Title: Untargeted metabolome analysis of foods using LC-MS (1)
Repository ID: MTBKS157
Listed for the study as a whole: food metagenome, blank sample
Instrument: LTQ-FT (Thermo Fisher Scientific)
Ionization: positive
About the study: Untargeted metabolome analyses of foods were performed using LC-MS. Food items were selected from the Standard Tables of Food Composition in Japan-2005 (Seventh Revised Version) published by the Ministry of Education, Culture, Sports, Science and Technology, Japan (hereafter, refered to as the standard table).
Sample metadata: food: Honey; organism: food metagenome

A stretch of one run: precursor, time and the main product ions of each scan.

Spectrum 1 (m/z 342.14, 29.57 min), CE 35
strong (>30%): 324.925 288.783
medium (5-30%): 163.983 324.186 162.925 333.304 306.971 253.090 271.004
weak (<5%): 180.085

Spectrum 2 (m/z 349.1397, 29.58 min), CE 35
strong (>30%): 331.265
medium (5-30%): 217.027

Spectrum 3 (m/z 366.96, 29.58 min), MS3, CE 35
strong (>30%): 349.103
medium (5-30%): 336.963 259.057 300.964 306.876 276.919 331.052 247.345
weak (<5%): 312.847 319.073

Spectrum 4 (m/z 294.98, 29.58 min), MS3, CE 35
strong (>30%): 276.931
medium (5-30%): 264.918 193.013 249.788

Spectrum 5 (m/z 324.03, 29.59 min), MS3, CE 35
strong (>30%): 287.979 234.062 305.975
medium (5-30%): 237.126 239.937 186.017 227.989 215.542 257.819 263.976
weak (<5%): 270.059 211.895

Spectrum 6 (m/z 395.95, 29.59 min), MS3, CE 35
strong (>30%): 378.281 387.332 306.248 363.231 350.420
medium (5-30%): 269.013 170.061 366.407 351.376 367.910 212.879 325.259 329.522 168.121 352.411 303.790

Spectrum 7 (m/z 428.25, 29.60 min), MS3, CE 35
strong (>30%): 266.174 410.314
medium (5-30%): 248.201

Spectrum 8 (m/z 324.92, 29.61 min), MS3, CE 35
strong (>30%): 288.500 264.237 211.031 162.591
medium (5-30%): 189.046 296.292

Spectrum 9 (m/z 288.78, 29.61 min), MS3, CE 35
strong (>30%): 270.348 162.985 181.260

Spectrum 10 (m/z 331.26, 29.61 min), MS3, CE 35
strong (>30%): 285.096 257.124 313.271 258.062 241.240
medium (5-30%): 194.956 169.976 212.270 251.222 225.153 230.289 287.217 199.183 169.220 243.137 216.135 215.057 249.184

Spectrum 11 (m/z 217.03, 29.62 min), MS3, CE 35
strong (>30%): 144.972 143.974 171.082
medium (5-30%): 172.885 200.247

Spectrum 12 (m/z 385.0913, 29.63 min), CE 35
strong (>30%): 367.149 295.035 325.065 276.873
medium (5-30%): 349.143 336.921 258.841 286.077 307.089 376.183 178.995 235.189 331.255 265.092
weak (<5%): 301.045
